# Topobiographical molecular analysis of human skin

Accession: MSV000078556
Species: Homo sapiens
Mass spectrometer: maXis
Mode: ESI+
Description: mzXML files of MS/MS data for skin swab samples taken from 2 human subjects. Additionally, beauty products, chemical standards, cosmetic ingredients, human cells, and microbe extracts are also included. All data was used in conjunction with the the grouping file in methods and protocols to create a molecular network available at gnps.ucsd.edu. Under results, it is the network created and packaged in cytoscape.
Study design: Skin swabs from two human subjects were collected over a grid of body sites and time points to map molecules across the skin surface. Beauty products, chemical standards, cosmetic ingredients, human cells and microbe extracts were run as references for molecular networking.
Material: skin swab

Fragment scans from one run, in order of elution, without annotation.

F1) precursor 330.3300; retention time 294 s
#1 149.060 , 999
#2 105.034 , 251
#3 294.278 , 239
#4 265.217 , 172
#5 150.061 , 147
#6 234.052 , 138
#7 266.214 , 123
#8 98.983 , 116
#9 295.286 , 113
#10 176.987 , 104
#11 279.234 , 104
#12 293.207 , 104
#13 259.206 , 95
#14 284.097 , 89
#15 311.223 , 89
#16 95.089 , 86
#17 163.037 , 83
#18 228.242 , 83

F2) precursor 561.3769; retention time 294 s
#1 373.221 , 999
#2 525.304 , 883
#3 543.317 , 863
#4 401.218 , 829
#5 227.129 , 747
#6 387.237 , 624
#7 355.213 , 497
#8 213.112 , 403
#9 369.225 , 362
#10 245.135 , 319
#11 415.234 , 304
#12 544.320 , 282
#13 231.120 , 215
#14 402.217 , 192
#15 388.244 , 183
#16 383.209 , 159
#17 526.308 , 159
#18 189.109 , 146

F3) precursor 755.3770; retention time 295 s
#1 195.117 , 999
#2 413.224 , 999
#3 235.148 , 946
#4 116.065 , 891
#5 181.101 , 864
#6 395.182 , 864
#7 230.141 , 810
#8 705.347 , 783
#9 177.049 , 756
#10 210.137 , 756
#11 440.767 , 756
#12 505.276 , 756
#13 612.067 , 756
#14 339.175 , 729
#15 499.803 , 729
#16 560.332 , 729
#17 139.075 , 702
#18 191.122 , 702

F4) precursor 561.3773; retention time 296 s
#1 373.221 , 999
#2 525.304 , 855
#3 227.127 , 737
#4 543.317 , 653
#5 387.241 , 642
#6 213.113 , 536
#7 374.221 , 513
#8 401.216 , 475
#9 415.231 , 391
#10 356.211 , 353
#11 355.210 , 308
#12 231.128 , 304
#13 559.315 , 292
#14 402.222 , 247
#15 245.135 , 232
#16 526.314 , 232
#17 541.294 , 194
#18 369.227 , 179

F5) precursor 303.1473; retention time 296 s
#1 287.202 , 999
#2 285.289 , 635
#3 134.052 , 454
#4 289.099 , 439
#5 188.146 , 409
#6 283.172 , 409
#7 135.113 , 393
#8 169.003 , 393
#9 191.104 , 393
#10 205.189 , 378
#11 156.108 , 363
#12 281.161 , 363
#13 111.042 , 348
#14 230.108 , 348
#15 129.052 , 333
#16 199.104 , 333
#17 231.147 , 333
#18 285.147 , 333

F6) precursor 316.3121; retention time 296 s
#1 149.060 , 999
#2 280.264 , 624
#3 298.275 , 611
#4 105.033 , 332
#5 150.063 , 158
#6 281.267 , 146
#7 171.100 , 125
#8 299.276 , 107
#9 262.256 , 82
#10 109.101 , 80
#11 251.246 , 74
#12 119.085 , 66
#13 151.116 , 62
#14 190.127 , 62
#15 263.242 , 60
#16 105.071 , 57
#17 237.225 , 57
#18 239.088 , 57

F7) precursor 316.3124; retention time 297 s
#1 149.059 , 999
#2 280.264 , 433
#3 298.274 , 356
#4 105.033 , 282
#5 281.269 , 135
#6 245.225 , 104
#7 150.062 , 99
#8 299.277 , 97
#9 129.056 , 75
#10 149.135 , 72
#11 262.251 , 66
#12 109.102 , 65
#13 125.128 , 54
#14 265.220 , 52
#15 159.116 , 50
#16 306.158 , 50
#17 307.157 , 50
#18 155.143 , 48

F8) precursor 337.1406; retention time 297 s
#1 335.216 , 999
#2 317.203 , 621
#3 335.189 , 606
#4 261.143 , 424
#5 151.116 , 409
#6 195.107 , 394
#7 155.106 , 379
#8 135.080 , 363
#9 286.101 , 363
#10 119.085 , 348
#11 153.055 , 348
#12 165.018 , 348
#13 197.014 , 348
#14 211.096 , 348
#15 307.101 , 348
#16 212.090 , 333
#17 257.050 , 333
#18 170.973 , 318

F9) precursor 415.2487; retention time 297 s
#1 119.085 , 999
#2 118.074 , 226
#3 91.054 , 169
#4 267.122 , 165
#5 413.280 , 161
#6 120.090 , 141
#7 286.068 , 113
#8 345.203 , 109
#9 95.046 , 101
#10 107.052 , 97
#11 109.102 , 97
#12 129.069 , 97
#13 178.091 , 97
#14 253.201 , 97
#15 119.049 , 93
#16 139.061 , 93
#17 149.138 , 93
#18 199.112 , 93

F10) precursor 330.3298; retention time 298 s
#1 149.059 , 999
#2 294.279 , 755
#3 295.283 , 223
#4 312.289 , 184
#5 264.269 , 145
#6 150.063 , 121
#7 161.133 , 92
#8 105.034 , 81
#9 292.265 , 64
#10 217.121 , 60
#11 211.201 , 59
#12 154.137 , 52
#13 189.110 , 51
#14 276.275 , 51
#15 282.274 , 48
#16 254.059 , 47
#17 155.105 , 45
#18 228.232 , 45

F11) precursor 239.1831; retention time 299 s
#1 163.075 , 999
#2 105.033 , 489
#3 221.105 , 79
#4 166.098 , 77
#5 121.103 , 74
#6 157.073 , 74
#7 149.133 , 71
#8 206.173 , 71
#9 237.149 , 69
#10 105.064 , 66
#11 117.091 , 63
#12 141.094 , 63
#13 149.080 , 63
#14 222.185 , 63
#15 161.093 , 61
#16 195.162 , 61
#17 111.047 , 58
#18 115.042 , 58

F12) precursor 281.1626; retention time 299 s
#1 163.075 , 999
#2 239.164 , 351
#3 105.034 , 185
#4 164.081 , 105
#5 229.183 , 102
#6 135.122 , 75
#7 273.159 , 75
#8 130.070 , 72
#9 169.088 , 72
#10 101.059 , 69
#11 192.091 , 69
#12 241.199 , 69
#13 247.204 , 69
#14 279.152 , 69
#15 195.182 , 66
#16 225.072 , 66
#17 207.094 , 64
#18 213.195 , 64

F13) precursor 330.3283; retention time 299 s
#1 149.060 , 999
#2 294.280 , 234
#3 105.033 , 211
#4 178.986 , 160
#5 277.212 , 135
#6 109.106 , 128
#7 189.109 , 118
#8 113.065 , 90
#9 147.084 , 90
#10 176.983 , 90
#11 283.056 , 90
#12 111.120 , 86
#13 123.082 , 83
#14 149.021 , 83
#15 153.128 , 83
#16 297.115 , 83
#17 298.250 , 83
#18 115.057 , 80

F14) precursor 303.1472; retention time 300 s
#1 301.143 , 999
#2 181.083 , 235
#3 111.114 , 178
#4 290.185 , 138
#5 191.128 , 129
#6 204.052 , 124
#7 257.149 , 124
#8 180.110 , 120
#9 280.154 , 115
#10 229.099 , 111
#11 259.171 , 111
#12 167.109 , 107
#13 268.158 , 107
#14 109.098 , 102
#15 112.987 , 102
#16 165.095 , 102
#17 193.126 , 102
#18 219.111 , 102

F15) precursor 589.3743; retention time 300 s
#1 401.217 , 999
#2 227.128 , 691
#3 553.301 , 653
#4 415.232 , 528
#5 383.206 , 466
#6 571.312 , 464
#7 213.110 , 380
#8 572.311 , 302
#9 125.096 , 230
#10 402.223 , 216
#11 397.221 , 205
#12 554.304 , 164
#13 416.234 , 162
#14 535.293 , 113
#15 417.231 , 111
#16 97.100 , 110
#17 245.138 , 104
#18 107.084 , 87

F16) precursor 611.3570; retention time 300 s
#1 609.315 , 999
#2 177.109 , 777
#3 189.121 , 624
#4 577.311 , 611
#5 149.060 , 583
#6 97.104 , 569
#7 163.075 , 555
#8 337.117 , 541
#9 143.113 , 513
#10 211.081 , 500
#11 155.104 , 486
#12 387.216 , 486
#13 423.468 , 486
#14 365.134 , 458
#15 257.072 , 430
#16 417.230 , 416
#17 593.382 , 416
#18 125.096 , 389

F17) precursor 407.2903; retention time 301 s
#1 389.248 , 999
#2 121.041 , 652
#3 239.162 , 442
#4 122.042 , 420
#5 123.112 , 410
#6 390.246 , 378
#7 106.049 , 294
#8 246.108 , 273
#9 137.059 , 263
#10 191.057 , 252
#11 251.190 , 252
#12 262.085 , 252
#13 315.167 , 252
#14 325.221 , 252
#15 193.126 , 242
#16 270.132 , 242
#17 310.168 , 242
#18 315.061 , 242

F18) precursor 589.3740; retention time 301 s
#1 401.217 , 999
#2 553.302 , 633
#3 227.127 , 545
#4 571.312 , 440
#5 415.232 , 409
#6 402.221 , 308
#7 383.203 , 301
#8 397.220 , 289
#9 572.319 , 271
#10 213.112 , 268
#11 245.134 , 210
#12 535.287 , 201
#13 554.306 , 193
#14 398.219 , 127
#15 416.237 , 126
#16 107.084 , 111
#17 403.223 , 109
#18 228.130 , 97

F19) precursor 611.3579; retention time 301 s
#1 609.324 , 999
#2 609.359 , 522
#3 143.103 , 369
#4 267.153 , 360
#5 145.101 , 324
#6 345.162 , 315
#7 297.187 , 270
#8 553.287 , 270
#9 238.163 , 261
#10 253.099 , 261
#11 574.324 , 261
#12 147.096 , 252
#13 331.189 , 243
#14 415.248 , 243
#15 579.344 , 243
#16 102.069 , 234
#17 175.110 , 234
#18 527.507 , 234

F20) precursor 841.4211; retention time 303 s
#1 117.072 , 999
#2 141.068 , 979
#3 221.143 , 839
#4 421.196 , 819
#5 481.212 , 819
#6 692.805 , 779
#7 222.138 , 719
#8 541.249 , 719
#9 129.071 , 659
#10 237.169 , 659
#11 425.267 , 599
#12 275.184 , 580
#13 376.096 , 580
#14 837.384 , 580
#15 663.005 , 560
#16 839.358 , 560
#17 129.100 , 539
#18 135.079 , 539

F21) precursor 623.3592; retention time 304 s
#1 621.344 , 999
#2 337.103 , 856
#3 146.093 , 778
#4 621.405 , 687
#5 105.031 , 545
#6 254.142 , 545
#7 621.284 , 493
#8 309.209 , 480
#9 109.102 , 441
#10 97.099 , 389
#11 102.063 , 389
#12 133.087 , 350
#13 464.920 , 350
#14 191.772 , 337
#15 207.792 , 337
#16 215.039 , 337
#17 281.167 , 337
#18 285.104 , 337

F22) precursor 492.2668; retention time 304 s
#1 149.059 , 999
#2 193.085 , 566
#3 117.091 , 537
#4 105.035 , 400
#5 341.101 , 309
#6 211.097 , 241
#7 149.020 , 143
#8 238.075 , 143
#9 399.143 , 143
#10 265.104 , 140
#11 150.064 , 107
#12 489.241 , 101
#13 489.286 , 101
#14 145.099 , 88
#15 161.096 , 88
#16 334.653 , 88
#17 363.203 , 85
#18 453.341 , 85

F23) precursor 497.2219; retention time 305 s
#1 261.110 , 999
#2 227.124 , 311
#3 381.091 , 211
#4 262.111 , 194
#5 494.308 , 194
#6 323.159 , 189
#7 477.328 , 189
#8 481.274 , 183
#9 479.308 , 178
#10 163.074 , 172
#11 442.761 , 155
#12 297.185 , 150
#13 315.157 , 150
#14 485.190 , 150
#15 277.063 , 144
#16 211.173 , 139
#17 277.160 , 139
#18 301.224 , 139

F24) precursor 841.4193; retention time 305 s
#1 279.173 , 999
#2 421.202 , 818
#3 541.244 , 691
#4 280.178 , 669
#5 339.191 , 606
#6 481.215 , 478
#7 839.421 , 478
#8 223.152 , 468
#9 169.097 , 425
#10 197.128 , 351
#11 221.132 , 351
#12 235.041 , 351
#13 422.213 , 340
#14 115.055 , 308
#15 182.136 , 308
#16 165.069 , 298
#17 387.889 , 298
#18 454.239 , 298

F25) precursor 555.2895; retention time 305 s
#1 131.084 , 999
#2 537.341 , 983
#3 119.082 , 721
#4 245.137 , 655
#5 495.222 , 606
#6 117.073 , 573
#7 519.331 , 557
#8 553.290 , 541
#9 145.107 , 508
#10 139.051 , 475
#11 194.122 , 459
#12 207.051 , 442
#13 540.319 , 442
#14 171.119 , 426
#15 433.253 , 426
#16 135.083 , 409
#17 179.068 , 409
#18 288.116 , 409

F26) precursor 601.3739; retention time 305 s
#1 365.136 , 999
#2 598.320 , 443
#3 261.111 , 261
#4 366.141 , 248
#5 583.328 , 225
#6 227.124 , 182
#7 601.370 , 146
#8 245.137 , 142
#9 107.087 , 132
#10 133.091 , 129
#11 166.095 , 122
#12 177.112 , 116
#13 599.330 , 106
#14 321.157 , 99
#15 315.192 , 93
#16 481.248 , 93
#17 485.256 , 93
#18 569.327 , 93

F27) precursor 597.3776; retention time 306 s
#1 595.342 , 999
#2 227.127 , 250
#3 417.222 , 210
#4 231.098 , 206
#5 579.320 , 193
#6 594.332 , 180
#7 97.100 , 175
#8 389.259 , 162
#9 125.095 , 158
#10 249.085 , 149
#11 171.097 , 140
#12 397.231 , 140
#13 437.200 , 140
#14 583.320 , 140
#15 592.338 , 140
#16 559.354 , 131
#17 355.181 , 127
#18 409.216 , 127

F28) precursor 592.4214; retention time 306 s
#1 387.237 , 999
#2 557.332 , 771
#3 227.128 , 702
#4 369.228 , 638
#5 415.233 , 536
#6 245.139 , 487
#7 539.321 , 371
#8 125.096 , 348
#9 575.340 , 312
#10 558.339 , 256
#11 388.244 , 241
#12 540.330 , 220
#13 416.237 , 184
#14 365.138 , 138
#15 370.227 , 118
#16 97.101 , 113
#17 228.130 , 110
#18 397.222 , 110

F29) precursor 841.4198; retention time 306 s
#1 279.172 , 999
#2 131.088 , 728
#3 181.103 , 666
#4 159.118 , 580
#5 839.332 , 580
#6 221.131 , 543
#7 541.246 , 493
#8 237.158 , 444
#9 542.242 , 432
#10 481.226 , 407
#11 298.185 , 395
#12 616.729 , 395
#13 249.167 , 358
#14 580.283 , 358
#15 809.602 , 358
#16 487.237 , 345
#17 386.238 , 333
#18 829.512 , 333

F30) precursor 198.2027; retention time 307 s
#1 111.116 , 999
#2 107.081 , 288
#3 176.091 , 272
#4 191.057 , 216
#5 159.131 , 184
#6 196.141 , 176
#7 114.095 , 168
#8 115.003 , 168
#9 151.074 , 160
#10 192.952 , 152

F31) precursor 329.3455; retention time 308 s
#1 268.263 , 999
#2 149.060 , 639
#3 269.265 , 294
#4 105.034 , 81
#5 245.070 , 73
#6 277.217 , 73
#7 261.109 , 71
#8 327.250 , 66
#9 104.970 , 58
#10 242.092 , 58
#11 243.101 , 58
#12 285.167 , 58
#13 93.070 , 56
#14 185.113 , 54
#15 279.235 , 54
#16 105.072 , 51
#17 104.856 , 49
#18 107.054 , 49

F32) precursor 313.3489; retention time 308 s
#1 149.059 , 999
#2 268.264 , 660
#3 105.035 , 461
#4 295.224 , 278
#5 277.216 , 229
#6 269.266 , 210
#7 294.278 , 133
#8 311.214 , 133
#9 153.905 , 114
#10 195.104 , 114
#11 279.232 , 103
#12 109.107 , 99
#13 142.090 , 99
#14 146.978 , 99
#15 265.087 , 99
#16 304.914 , 99
#17 109.065 , 95
#18 155.034 , 95

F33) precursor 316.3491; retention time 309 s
#1 149.059 , 999
#2 314.323 , 271
#3 150.062 , 155
#4 105.034 , 144
#5 279.235 , 134
#6 186.126 , 97
#7 282.276 , 88
#8 106.085 , 83
#9 269.263 , 81
#10 93.072 , 60
#11 191.059 , 60
#12 268.268 , 58
#13 153.085 , 53
#14 193.071 , 53
#15 311.016 , 53
#16 314.296 , 53
#17 135.117 , 51
#18 169.088 , 51

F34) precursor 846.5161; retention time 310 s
#1 415.212 , 999
#2 437.193 , 796
#3 119.086 , 603
#4 416.215 , 365
#5 135.080 , 333
#6 432.239 , 311
#7 433.239 , 79
#8 107.086 , 59
#9 438.196 , 57
#10 120.089 , 51
#11 281.140 , 50
#12 295.121 , 31
#13 417.217 , 31
#14 434.687 , 28
#15 129.055 , 25
#16 434.175 , 25
#17 282.137 , 23
#18 108.086 , 21

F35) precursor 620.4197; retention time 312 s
#1 415.231 , 999
#2 585.329 , 556
#3 567.317 , 430
#4 227.127 , 425
#5 397.221 , 358
#6 416.233 , 326
#7 586.332 , 275
#8 125.096 , 238
#9 603.333 , 217
#10 568.321 , 144
#11 337.107 , 134
#12 398.226 , 122
#13 335.222 , 117
#14 107.085 , 109
#15 171.102 , 109
#16 228.132 , 95
#17 365.133 , 75
#18 97.101 , 71

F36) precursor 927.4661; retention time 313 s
#1 923.024 , 999
#2 747.322 , 922
#3 169.098 , 884
#4 387.199 , 807
#5 567.255 , 807
#6 305.190 , 787
#7 119.082 , 730
#8 173.096 , 730
#9 157.101 , 692
#10 924.008 , 692
#11 219.116 , 672
#12 807.386 , 653
#13 610.622 , 634
#14 627.274 , 596
#15 537.357 , 576
#16 175.108 , 557
#17 117.071 , 519
#18 448.227 , 519

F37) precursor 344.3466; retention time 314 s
#1 163.076 , 999
#2 308.296 , 415
#3 105.034 , 300
#4 326.304 , 133
#5 309.298 , 131
#6 278.282 , 125
#7 164.079 , 110
#8 106.038 , 94
#9 165.079 , 53
#10 225.220 , 43
#11 309.214 , 43
#12 242.246 , 42
#13 327.303 , 41
#14 291.192 , 35
#15 144.099 , 34
#16 155.112 , 32
#17 253.109 , 32
#18 310.296 , 30

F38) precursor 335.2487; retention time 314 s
#1 149.058 , 999
#2 283.113 , 697
#3 221.128 , 674
#4 306.680 , 674
#5 107.081 , 604
#6 190.101 , 604
#7 183.100 , 581
#8 295.134 , 581
#9 123.045 , 557
#10 133.084 , 557
#11 167.067 , 557
#12 283.170 , 557
#13 238.123 , 534
#14 331.218 , 534
#15 106.035 , 511
#16 217.129 , 511
#17 136.080 , 488
#18 150.065 , 488

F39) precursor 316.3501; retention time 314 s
#1 149.059 , 999
#2 105.033 , 388
#3 163.078 , 282
#4 106.038 , 136
#5 150.057 , 125
#6 164.081 , 116
#7 299.212 , 110
#8 279.228 , 104
#9 243.212 , 95
#10 281.209 , 83
#11 185.115 , 80
#12 149.133 , 77
#13 280.232 , 77
#14 93.071 , 74
#15 125.073 , 68
#16 151.150 , 68
#17 203.124 , 68
#18 219.176 , 68

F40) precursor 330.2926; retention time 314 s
#1 149.059 , 999
#2 105.034 , 388
#3 277.215 , 322
#4 150.064 , 217
#5 279.230 , 165
#6 295.229 , 156
#7 195.135 , 147
#8 278.218 , 144
#9 137.132 , 120
#10 159.117 , 114
#11 121.099 , 102
#12 155.107 , 96
#13 209.078 , 93
#14 311.062 , 87
#15 141.124 , 84
#16 197.089 , 84
#17 151.064 , 81
#18 181.125 , 81

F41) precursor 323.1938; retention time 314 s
#1 321.108 , 999
#2 321.205 , 462
#3 176.082 , 185
#4 147.080 , 149
#5 178.078 , 133
#6 259.172 , 133
#7 105.069 , 125
#8 161.063 , 125
#9 321.244 , 125
#10 115.056 , 122
#11 230.131 , 122
#12 243.101 , 116
#13 185.096 , 111
#14 133.063 , 108
#15 203.102 , 97
#16 281.159 , 86
#17 155.064 , 83
#18 145.066 , 80

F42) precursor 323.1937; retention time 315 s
#1 321.110 , 999
#2 321.206 , 216
#3 259.164 , 69
#4 287.160 , 55
#5 133.064 , 51
#6 151.075 , 50
#7 217.079 , 39
#8 243.182 , 39
#9 91.055 , 37
#10 185.097 , 35
#11 230.132 , 34
#12 285.280 , 33
#13 129.071 , 31
#14 176.083 , 31
#15 241.084 , 31
#16 269.080 , 31
#17 277.127 , 31
#18 179.074 , 30

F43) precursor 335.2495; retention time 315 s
#1 150.064 , 999
#2 333.198 , 835
#3 149.062 , 606
#4 329.227 , 475
#5 206.142 , 426
#6 301.210 , 426
#7 223.131 , 409
#8 246.111 , 409
#9 135.113 , 393
#10 228.137 , 377
#11 105.031 , 360
#12 137.028 , 360
#13 257.978 , 360
#14 269.084 , 360
#15 171.116 , 344
#16 174.992 , 344
#17 298.013 , 344
#18 101.062 , 328

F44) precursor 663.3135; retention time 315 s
#1 321.110 , 999
#2 365.135 , 595
#3 322.116 , 168
#4 366.139 , 145
#5 365.225 , 66
#6 661.401 , 62
#7 321.204 , 60
#8 323.113 , 60
#9 453.252 , 57
#10 627.366 , 55
#11 117.085 , 53
#12 221.158 , 49
#13 266.195 , 49
#14 201.103 , 48
#15 277.219 , 48
#16 350.198 , 48
#17 471.268 , 48
#18 125.093 , 46

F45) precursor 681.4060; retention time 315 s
#1 365.135 , 999
#2 337.105 , 608
#3 366.139 , 257
#4 679.347 , 179
#5 338.104 , 166
#6 321.109 , 108
#7 337.230 , 98
#8 367.148 , 93
#9 306.861 , 81
#10 681.414 , 78
#11 211.090 , 73
#12 366.236 , 73
#13 384.143 , 73
#14 573.369 , 73
#15 159.081 , 68
#16 216.119 , 68
#17 255.185 , 68
#18 340.946 , 68

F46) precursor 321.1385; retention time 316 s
#1 291.148 , 999
#2 297.149 , 999
#3 315.160 , 999
#4 123.115 , 963
#5 149.133 , 928
#6 200.106 , 928
#7 127.078 , 892
#8 240.116 , 892
#9 185.132 , 857
#10 115.965 , 821
#11 187.098 , 821
#12 207.102 , 821
#13 258.154 , 821
#14 105.032 , 785
#15 129.067 , 785
#16 137.131 , 785
#17 165.084 , 785
#18 187.003 , 785

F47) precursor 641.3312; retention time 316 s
#1 199.148 , 999
#2 581.256 , 832
#3 95.087 , 814
#4 157.103 , 721
#5 145.098 , 685
#6 111.078 , 647
#7 561.289 , 611
#8 101.062 , 573
#9 158.102 , 555
#10 190.124 , 555
#11 350.174 , 555
#12 521.250 , 555
#13 133.097 , 536
#14 105.039 , 518
#15 211.144 , 500
#16 213.134 , 500
#17 143.088 , 481
#18 169.096 , 481

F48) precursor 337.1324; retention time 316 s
#1 335.218 , 999
#2 207.099 , 250
#3 239.983 , 198
#4 141.089 , 179
#5 153.087 , 179
#6 301.214 , 173
#7 320.188 , 173
#8 161.048 , 166
#9 145.087 , 160
#10 104.987 , 154
#11 204.976 , 154
#12 293.214 , 154
#13 327.142 , 154
#14 125.091 , 147
#15 232.076 , 147
#16 246.114 , 147
#17 150.988 , 141
#18 209.107 , 141

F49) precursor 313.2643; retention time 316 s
#1 149.059 , 999
#2 295.224 , 733
#3 277.220 , 540
#4 105.034 , 485
#5 278.220 , 285
#6 165.128 , 248
#7 296.230 , 237
#8 127.113 , 181
#9 163.074 , 181
#10 179.143 , 148
#11 255.230 , 130
#12 275.207 , 122
#13 106.085 , 115
#14 107.088 , 107
#15 141.091 , 107
#16 295.277 , 107
#17 157.087 , 100
#18 219.214 , 100

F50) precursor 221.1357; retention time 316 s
#1 105.033 , 999
#2 163.075 , 638
#3 164.079 , 183
#4 106.036 , 145
#5 215.016 , 76
#6 149.101 , 74
#7 155.104 , 65
#8 107.085 , 58
#9 119.085 , 58
#10 151.077 , 58
#11 145.065 , 54
#12 195.999 , 51
#13 123.115 , 47
#14 145.101 , 47
#15 155.133 , 47
#16 177.958 , 47
#17 187.038 , 47
#18 211.092 , 47

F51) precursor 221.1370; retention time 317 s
#1 105.033 , 999
#2 163.074 , 495
#3 164.079 , 102
#4 106.036 , 96
#5 182.063 , 59
#6 193.159 , 59
#7 198.134 , 59
#8 160.991 , 55
#9 159.116 , 52
#10 187.149 , 50
#11 106.067 , 48
#12 115.125 , 48
#13 174.099 , 48
#14 205.164 , 48
#15 165.084 , 46
#16 204.982 , 46
#17 215.025 , 46
#18 219.179 , 46

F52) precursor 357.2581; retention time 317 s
#1 163.075 , 999
#2 105.033 , 460
#3 175.098 , 133
#4 217.205 , 127
#5 272.129 , 127
#6 223.075 , 109
#7 125.100 , 94
#8 325.285 , 82
#9 230.111 , 79
#10 253.106 , 79
#11 105.068 , 76
#12 219.134 , 76
#13 97.063 , 70
#14 131.085 , 70
#15 133.064 , 70
#16 278.250 , 70
#17 294.226 , 70
#18 167.016 , 67

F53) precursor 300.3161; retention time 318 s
#1 282.280 , 999
#2 283.280 , 250
#3 252.269 , 110
#4 253.268 , 65
#5 284.284 , 54
#6 265.268 , 44
#7 211.205 , 43
#8 243.086 , 42
#9 107.085 , 41
#10 264.269 , 41
#11 257.246 , 40
#12 122.096 , 37
#13 163.078 , 36
#14 179.143 , 32
#15 197.128 , 30
#16 281.156 , 30
#17 196.180 , 29
#18 258.259 , 27

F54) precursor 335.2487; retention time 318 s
#1 149.061 , 999
#2 333.166 , 724
#3 333.201 , 597
#4 150.063 , 459
#5 162.099 , 333
#6 191.073 , 322
#7 302.222 , 322
#8 122.061 , 310
#9 192.091 , 299
#10 236.981 , 299
#11 259.216 , 299
#12 106.037 , 287
#13 271.113 , 287
#14 187.074 , 276
#15 105.035 , 264
#16 125.060 , 264
#17 137.987 , 264
#18 178.989 , 253

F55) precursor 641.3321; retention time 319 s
#1 300.293 , 999
#2 282.276 , 825
#3 639.345 , 533
#4 171.135 , 506
#5 177.113 , 466
#6 366.136 , 466
#7 581.251 , 413
#8 625.363 , 399
#9 191.788 , 386
#10 122.105 , 373
#11 146.089 , 373
#12 336.671 , 359
#13 462.214 , 359
#14 540.722 , 359
#15 109.077 , 346
#16 143.068 , 346
#17 155.101 , 346
#18 190.123 , 346

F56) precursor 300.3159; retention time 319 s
#1 282.278 , 999
#2 283.282 , 238
#3 252.267 , 120
#4 257.253 , 59
#5 163.076 , 46
#6 121.066 , 45
#7 265.250 , 41
#8 281.202 , 40
#9 119.090 , 31
#10 221.102 , 31
#11 91.059 , 27
#12 211.104 , 27
#13 131.102 , 26
#14 151.153 , 26
#15 174.086 , 26
#16 259.155 , 26
#17 101.060 , 25
#18 127.114 , 25

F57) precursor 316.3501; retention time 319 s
#1 149.060 , 999
#2 150.063 , 209
#3 106.085 , 205
#4 105.033 , 140
#5 279.233 , 106
#6 255.230 , 101
#7 155.106 , 76
#8 245.092 , 55
#9 150.106 , 51
#10 288.150 , 51
#11 107.083 , 49
#12 112.124 , 49
#13 132.086 , 49
#14 266.108 , 49
#15 173.106 , 47
#16 245.186 , 47
#17 245.216 , 47
#18 284.684 , 47

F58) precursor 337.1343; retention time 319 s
#1 335.219 , 999
#2 179.034 , 107
#3 318.182 , 98
#4 148.995 , 85
#5 302.184 , 82
#6 167.109 , 76
#7 196.108 , 76
#8 237.011 , 76
#9 231.068 , 73
#10 250.123 , 73
#11 291.141 , 73
#12 79.010 , 70
#13 93.047 , 70
#14 209.121 , 70
#15 239.005 , 70
#16 159.108 , 66
#17 209.153 , 66
#18 300.210 , 66

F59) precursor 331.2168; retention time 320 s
#1 149.060 , 999
#2 105.033 , 242
#3 150.062 , 119
#4 277.217 , 73
#5 111.084 , 70
#6 195.134 , 66
#7 207.136 , 61
#8 295.233 , 61
#9 139.110 , 59
#10 123.118 , 50
#11 173.119 , 48
#12 268.264 , 46
#13 280.150 , 46
#14 303.073 , 46
#15 185.113 , 44
#16 232.136 , 44
#17 109.101 , 42
#18 284.178 , 42

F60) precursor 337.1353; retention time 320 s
#1 335.220 , 999
#2 239.122 , 83
#3 269.097 , 78
#4 176.077 , 75
#5 205.127 , 75
#6 171.145 , 72
#7 304.109 , 72
#8 197.134 , 69
#9 212.035 , 69
#10 251.133 , 69
#11 283.923 , 69
#12 152.066 , 66
#13 187.065 , 66
#14 105.029 , 63
#15 195.101 , 63
#16 239.980 , 63
#17 261.092 , 63
#18 318.235 , 63
